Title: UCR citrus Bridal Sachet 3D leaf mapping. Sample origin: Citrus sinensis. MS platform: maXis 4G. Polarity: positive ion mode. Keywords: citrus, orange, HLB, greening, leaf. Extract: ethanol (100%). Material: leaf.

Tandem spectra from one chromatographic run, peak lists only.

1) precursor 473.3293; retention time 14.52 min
(89.056,866), (121.060,441), (133.085,1000), (233.191,668), (239.153,396), (277.215,599), (282.187,658), (359.208,441), (409.244,446), (411.229,945), (459.297,555), (464.814,589), (465.320,376), (471.338,356)

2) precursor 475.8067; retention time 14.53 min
(89.055,1000), (121.061,322), (133.082,511), (144.073,338), (177.109,309), (233.187,303), (254.141,287), (459.281,789), (460.286,290), (464.811,404), (467.296,297), (467.797,388), (472.762,410), (475.812,379)

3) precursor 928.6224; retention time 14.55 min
(133.081,63), (134.088,39), (147.075,32), (159.121,35), (163.102,35), (165.079,32), (226.951,63), (233.187,90), (277.218,63), (288.930,31), (379.128,30), (757.482,32), (911.597,52), (928.619,1000)

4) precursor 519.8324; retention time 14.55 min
(89.054,1000), (133.083,893), (166.093,292), (177.112,530), (233.195,411), (247.121,339), (276.151,476), (277.222,298), (452.781,893), (455.265,399), (503.309,863), (508.854,589), (511.821,369), (517.284,500)

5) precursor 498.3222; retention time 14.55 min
(89.055,90), (133.083,175), (158.962,70), (188.102,125), (226.952,552), (277.221,89), (362.929,96), (430.766,136), (433.247,90), (489.814,100), (495.261,85), (495.321,1000), (496.322,329), (498.328,97)

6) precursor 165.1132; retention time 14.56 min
(107.056,196), (124.087,190), (125.086,45), (147.089,39), (148.051,36), (148.085,446), (149.088,39), (165.111,1000)

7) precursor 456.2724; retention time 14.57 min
(81.033,50), (89.056,138), (210.120,62), (233.190,92), (276.163,53), (277.214,66), (363.193,62), (389.214,140), (407.224,62), (445.781,68), (453.193,54), (453.221,79), (453.798,55), (456.271,1000)

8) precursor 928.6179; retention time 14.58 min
(89.045,78), (90.972,89), (133.084,134), (155.068,72), (177.110,72), (226.950,263), (233.194,189), (259.203,92), (271.158,71), (277.220,110), (320.866,84), (336.923,75), (911.578,83), (928.620,1000)

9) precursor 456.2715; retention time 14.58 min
(89.055,187), (133.082,166), (165.089,102), (166.090,136), (218.919,96), (232.128,115), (331.166,138), (389.222,155), (391.198,106), (407.220,98), (445.280,117), (453.210,98), (454.226,96), (456.270,1000)

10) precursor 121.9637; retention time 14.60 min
(121.066,44), (121.963,1000), (122.089,37)

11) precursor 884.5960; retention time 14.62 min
(87.040,55), (133.098,39), (147.080,43), (156.036,29), (165.087,58), (177.112,54), (200.949,53), (219.124,41), (226.951,38), (233.188,156), (234.195,33), (277.217,88), (867.583,90), (884.594,1000)

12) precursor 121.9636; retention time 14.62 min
(89.947,52), (98.936,84), (121.963,1000)

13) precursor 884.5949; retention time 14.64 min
(89.056,110), (115.052,64), (121.059,115), (133.089,126), (165.086,107), (233.189,282), (234.194,42), (277.215,131), (278.227,46), (409.296,54), (867.561,112), (868.583,65), (882.564,67), (884.590,1000)

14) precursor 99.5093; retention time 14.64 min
(79.993,56), (80.917,42), (88.001,264), (92.944,34), (97.006,1000), (98.005,161)

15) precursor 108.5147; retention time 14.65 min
(87.004,235), (88.000,235), (89.002,269), (91.004,185), (97.003,353), (98.010,1000), (104.993,311), (106.014,748), (107.007,286)

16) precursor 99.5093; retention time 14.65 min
(88.001,362), (88.999,73), (92.946,48), (97.006,1000), (98.004,368)

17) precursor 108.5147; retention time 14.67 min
(79.080,57), (86.998,96), (88.000,288), (92.947,78), (94.008,89), (97.006,438), (98.011,1000), (99.946,68), (106.012,530), (107.011,327)

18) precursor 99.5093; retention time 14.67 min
(78.994,39), (88.000,213), (89.000,134), (97.007,1000), (98.004,260)

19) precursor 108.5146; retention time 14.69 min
(76.997,128), (86.001,117), (87.000,1000), (93.017,84), (96.006,547), (97.007,369), (98.010,434), (105.015,161), (106.011,106)

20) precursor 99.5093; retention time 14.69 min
(77.997,37), (87.000,144), (88.002,240), (88.998,117), (90.943,32), (92.944,57), (96.005,191), (97.006,1000), (98.004,404)

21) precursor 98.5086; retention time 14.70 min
(74.971,32), (77.996,93), (86.000,43), (87.001,1000), (87.112,37), (88.004,117), (88.018,50), (88.030,32), (90.945,50), (95.009,89), (96.006,703), (97.006,593)

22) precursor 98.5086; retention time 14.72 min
(77.995,62), (87.001,1000), (88.001,36), (96.006,862), (97.006,235)

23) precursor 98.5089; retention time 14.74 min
(77.994,53), (87.000,1000), (87.999,90), (96.005,681), (97.007,197)

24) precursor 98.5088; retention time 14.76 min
(77.994,44), (86.003,69), (87.000,1000), (88.000,59), (90.943,46), (95.008,61), (96.006,965), (97.006,356)

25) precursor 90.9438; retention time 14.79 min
(77.011,127), (78.985,162), (79.015,250), (80.923,63), (87.001,166), (88.003,257), (88.019,1000), (89.024,201)

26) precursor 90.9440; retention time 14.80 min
(77.928,156), (78.994,146), (79.013,344), (85.022,568), (86.998,312), (87.999,286), (88.019,1000), (90.945,104)

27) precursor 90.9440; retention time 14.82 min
(76.016,323), (79.008,189), (87.002,909), (88.019,1000)

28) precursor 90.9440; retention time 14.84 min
(76.011,158), (77.994,396), (79.014,166), (80.099,147), (84.987,121), (85.019,121), (87.002,1000), (88.021,615), (90.945,200)

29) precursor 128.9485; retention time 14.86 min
(88.049,197), (97.001,273), (112.045,182), (118.939,182), (119.012,462), (120.981,288), (124.949,182), (125.957,167), (126.927,144), (128.947,1000)

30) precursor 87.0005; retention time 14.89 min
(77.997,58), (87.001,1000)

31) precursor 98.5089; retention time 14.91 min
(77.994,48), (87.001,1000), (90.945,42), (96.006,786), (97.007,66)

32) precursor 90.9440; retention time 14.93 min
(86.014,83), (87.000,1000), (88.002,379), (88.023,69), (88.070,64), (89.002,205)

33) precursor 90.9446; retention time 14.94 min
(78.002,63), (87.001,1000), (90.946,151)

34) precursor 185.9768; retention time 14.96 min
(90.944,447), (107.956,159), (116.945,159), (116.968,293), (117.933,159), (118.903,188), (130.995,159), (141.960,197), (145.927,361), (146.960,284), (148.962,293), (159.968,173), (163.938,601), (181.950,1000)
